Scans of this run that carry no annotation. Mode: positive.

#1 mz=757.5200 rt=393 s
757.520/100 | 754.569/1 | 409.261/1 | 278.238/1 | 277.234/1 | 133.094/1

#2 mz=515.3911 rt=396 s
403.259/7 | 278.238/14 | 277.234/65 | 234.209/18 | 233.205/100 | 209.131/12 | 177.125/13 | 166.105/5 | 165.102/45 | 163.122/6 | 159.127/4 | 150.077/3 | 149.106/11 | 148.093/4 | 147.090/31 | 135.089/6 | 134.098/4 | 133.094/47 | 122.076/6 | 121.072/63 | 119.093/3 | 119.057/4 | 93.076/4 | 89.065/37

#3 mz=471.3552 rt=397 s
359.224/11 | 278.233/12 | 277.230/55 | 234.205/20 | 233.202/100 | 209.127/14 | 177.124/10 | 166.102/7 | 165.099/57 | 163.120/7 | 159.125/5 | 150.075/5 | 149.139/3 | 149.103/10 | 148.091/4 | 147.088/34 | 135.123/3 | 135.087/7 | 134.096/3 | 133.092/42 | 122.074/10 | 121.071/98 | 119.091/5 | 119.055/5 | 118.083/3 | 93.074/8 | 91.059/4 | 89.064/41

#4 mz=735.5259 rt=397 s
735.525/5 | 321.259/11 | 303.247/5 | 278.234/22 | 277.230/100 | 275.250/5 | 265.178/3 | 259.219/12 | 255.171/3 | 247.218/3 | 235.144/4 | 234.205/14 | 233.202/79 | 221.149/7 | 211.143/5 | 209.127/9 | 193.132/5 | 191.116/8 | 178.124/4 | 177.121/37 | 175.105/9 | 167.115/5 | 165.099/26 | 163.120/5 | 149.103/10 | 147.088/21 | 135.088/3 | 134.096/6 | 133.092/89 | 131.077/10 | 121.071/21 | 89.064/46 | 87.048/10

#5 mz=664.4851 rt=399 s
664.485/40 | 648.462/14 | 647.458/33 | 535.328/11 | 365.222/3 | 321.254/15 | 309.201/4 | 303.242/5 | 278.229/21 | 277.226/100 | 275.246/4 | 265.173/5 | 259.214/10 | 235.141/4 | 234.201/13 | 233.198/72 | 221.145/11 | 211.140/5 | 209.124/13 | 193.128/4 | 191.113/6 | 178.122/4 | 177.118/43 | 175.103/8 | 167.112/5 | 166.100/4 | 165.096/30 | 163.117/4 | 149.101/8 | 147.085/18 | 134.094/7 | 133.090/92 | 131.075/7 | 121.068/23 | 89.063/41 | 87.047/6

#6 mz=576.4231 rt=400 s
576.422/12 | 560.400/11 | 559.396/30 | 448.272/6 | 447.268/23 | 403.242/3 | 359.215/3 | 321.249/12 | 321.190/4 | 278.226/21 | 277.222/100 | 259.211/7 | 253.148/3 | 234.199/16 | 233.195/82 | 221.143/8 | 211.137/3 | 209.121/17 | 191.110/6 | 178.120/3 | 177.116/34 | 167.110/4 | 166.098/4 | 165.094/44 | 163.115/5 | 149.099/7 | 147.083/22 | 134.092/6 | 133.089/81 | 131.073/4 | 121.067/34 | 89.062/38 | 87.046/4

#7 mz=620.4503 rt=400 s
620.450/24 | 604.427/13 | 603.423/33 | 492.298/4 | 491.296/16 | 343.204/4 | 322.253/3 | 321.249/14 | 303.238/4 | 278.225/21 | 277.222/100 | 265.170/4 | 259.211/8 | 235.137/3 | 234.199/14 | 233.195/74 | 221.143/9 | 211.137/4 | 209.121/14 | 191.111/6 | 178.119/4 | 177.116/36 | 175.100/5 | 167.110/4 | 166.098/4 | 165.094/35 | 163.115/4 | 149.099/7 | 147.083/19 | 134.092/6 | 133.089/81 | 131.073/5 | 121.067/26 | 89.061/38 | 87.045/5

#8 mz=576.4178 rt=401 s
576.417/14 | 560.394/12 | 559.391/32 | 448.268/6 | 447.265/24 | 403.237/3 | 359.211/4 | 322.250/3 | 321.246/12 | 315.184/3 | 278.223/21 | 277.220/100 | 259.208/7 | 253.145/4 | 234.196/15 | 233.193/80 | 221.141/8 | 211.135/4 | 209.120/17 | 191.109/6 | 177.114/35 | 167.108/4 | 166.096/5 | 165.093/44 | 163.114/5 | 149.098/7 | 147.082/22 | 134.091/6 | 133.087/80 | 131.072/4 | 121.066/33 | 89.061/40 | 87.045/4

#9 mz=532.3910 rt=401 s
532.391/6 | 516.367/9 | 515.364/29 | 404.240/11 | 403.238/42 | 359.211/6 | 321.247/12 | 315.184/7 | 299.175/3 | 278.223/20 | 277.220/100 | 259.208/6 | 253.146/4 | 234.196/18 | 233.193/97 | 221.141/6 | 211.135/3 | 210.123/3 | 209.120/23 | 191.109/5 | 178.118/3 | 177.114/32 | 167.108/3 | 166.096/8 | 165.093/62 | 163.114/6 | 149.098/11 | 148.086/3 | 147.082/27 | 135.083/4 | 134.091/6 | 133.087/79 | 122.070/5 | 121.066/55 | 119.051/3 | 89.061/44

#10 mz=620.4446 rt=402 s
620.444/25 | 604.420/13 | 603.417/34 | 540.013/5 | 492.295/4 | 491.291/16 | 322.250/3 | 321.246/14 | 303.236/4 | 278.223/22 | 277.220/100 | 265.168/4 | 259.209/8 | 253.146/4 | 234.197/13 | 233.193/77 | 221.141/9 | 211.135/4 | 209.120/15 | 193.124/3 | 191.109/7 | 178.118/4 | 177.114/40 | 175.099/5 | 167.108/4 | 166.097/4 | 165.093/39 | 163.113/5 | 149.098/9 | 147.082/20 | 134.091/7 | 133.087/87 | 131.071/6 | 121.066/28 | 89.061/43 | 87.045/4

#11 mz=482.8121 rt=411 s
451.228/75 | 422.273/31 | 421.268/78 | 407.206/59 | 247.208/70 | 177.113/41 | 166.089/28 | 149.101/29 | 147.079/40 | 144.077/41 | 135.079/41 | 133.085/100 | 121.064/64 | 89.060/50

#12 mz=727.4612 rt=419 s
727.461/100 | 133.086/1

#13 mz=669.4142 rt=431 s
669.417/100 | 667.399/41 | 233.186/3

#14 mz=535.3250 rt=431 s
535.324/100 | 533.303/1 | 475.300/1 | 423.204/1 | 277.214/1 | 233.190/1 | 184.071/1 | 169.047/1 | 133.087/1 | 89.059/1

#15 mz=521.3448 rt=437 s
521.344/100 | 519.834/8 | 519.329/17 | 481.366/5 | 243.124/2 | 184.076/4

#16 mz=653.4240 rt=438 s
653.425/100 | 651.408/2

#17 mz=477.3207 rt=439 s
477.318/100 | 475.803/11 | 475.306/17 | 215.087/3 | 128.954/5

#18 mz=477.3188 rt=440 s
477.319/100 | 475.806/9 | 475.306/10 | 337.165/3 | 186.090/2 | 128.952/3 | 127.037/3 | 90.976/2

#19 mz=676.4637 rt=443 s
676.462/54 | 659.446/3 | 278.220/3 | 277.217/37 | 259.201/4 | 234.192/6 | 233.190/30 | 233.135/5 | 165.093/9 | 163.113/3 | 147.079/9 | 145.082/5 | 133.085/10 | 121.064/14 | 102.065/6 | 101.059/100 | 89.058/5

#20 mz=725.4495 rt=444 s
725.452/100 | 133.086/10

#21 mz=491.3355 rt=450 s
491.333/100 | 413.320/4 | 142.061/6

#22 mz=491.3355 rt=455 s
491.334/100 | 376.174/9 | 375.174/11 | 165.089/10 | 128.952/9

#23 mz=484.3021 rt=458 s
484.300/100 | 482.312/17 | 481.784/5 | 465.236/6 | 375.169/13 | 319.107/7 | 277.216/6 | 263.046/6 | 243.123/7 | 216.870/4 | 177.128/11 | 165.092/7 | 149.096/5 | 147.081/5 | 133.084/6 | 128.956/5 | 89.058/7

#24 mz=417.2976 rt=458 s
417.295/100 | 361.234/13 | 360.225/8 | 331.188/9

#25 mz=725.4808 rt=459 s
725.481/100 | 372.245/1

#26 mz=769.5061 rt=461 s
769.507/100 | 766.549/1

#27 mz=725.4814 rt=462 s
725.482/100 | 722.516/1

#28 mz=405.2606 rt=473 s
405.261/100 | 337.204/19 | 319.194/19

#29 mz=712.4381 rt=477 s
712.436/100 | 699.405/2 | 265.123/1 | 239.109/2 | 210.117/1 | 177.112/2 | 133.085/4 | 89.059/3

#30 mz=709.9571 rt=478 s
699.406/19 | 265.120/14 | 239.106/19 | 221.145/14 | 213.095/16 | 177.112/74 | 166.088/22 | 144.075/17 | 134.092/14 | 133.085/100 | 89.058/30

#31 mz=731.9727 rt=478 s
691.429/37 | 690.926/59 | 690.424/100 | 657.376/28 | 226.950/28 | 216.921/31 | 177.114/67 | 133.086/61

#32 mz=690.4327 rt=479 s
690.432/100 | 687.427/1 | 675.342/1 | 655.384/1 | 567.326/1 | 221.144/1 | 133.086/3 | 89.061/3

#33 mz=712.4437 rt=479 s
712.444/100 | 709.933/2 | 709.424/2 | 668.427/2 | 349.185/1 | 239.109/2 | 188.106/4 | 177.112/2 | 133.084/3 | 128.953/2

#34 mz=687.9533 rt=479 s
658.392/14 | 525.290/19 | 239.112/29 | 221.141/16 | 213.095/22 | 210.119/20 | 177.114/44 | 166.091/16 | 133.086/100 | 89.058/44

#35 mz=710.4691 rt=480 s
669.423/22 | 668.917/100 | 668.424/82 | 277.214/26 | 177.114/28 | 133.087/38 | 89.058/33

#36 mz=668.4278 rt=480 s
668.427/100 | 666.425/1 | 665.922/1 | 665.417/3 | 657.437/1 | 655.403/1 | 611.382/1 | 522.814/1 | 393.221/1 | 287.149/1 | 278.225/1 | 239.115/1 | 199.098/1 | 186.085/1 | 177.117/2 | 134.094/1 | 133.089/3 | 128.955/1 | 89.062/3

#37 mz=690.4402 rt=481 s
690.441/100 | 687.442/2 | 646.918/2 | 171.067/2 | 133.087/2

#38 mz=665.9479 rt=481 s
624.914/30 | 624.404/23 | 437.248/22 | 283.141/27 | 239.111/34 | 233.196/28 | 177.117/50 | 133.089/100 | 128.955/30 | 89.061/51

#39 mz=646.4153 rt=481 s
646.413/100 | 644.393/1 | 644.025/1 | 643.401/1 | 625.413/1 | 611.363/1 | 481.265/1 | 239.106/1 | 213.093/1 | 177.115/1 | 133.089/3 | 128.956/1 | 89.062/2

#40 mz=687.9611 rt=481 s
685.399/22 | 647.430/32 | 646.914/72 | 646.413/100 | 133.092/34 | 89.061/32

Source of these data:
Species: Homo sapiens
MS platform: maXis
Preparation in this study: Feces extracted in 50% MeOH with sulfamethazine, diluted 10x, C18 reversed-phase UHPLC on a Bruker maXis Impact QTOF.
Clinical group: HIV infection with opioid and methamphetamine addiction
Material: feces
Extract: 50% methanol
Treatment: with buffer
Method: C18 RP-UHPLC, Bruker maXis Impact
Title: SEED - HNRC MIBI HIV fecal samples 04042019
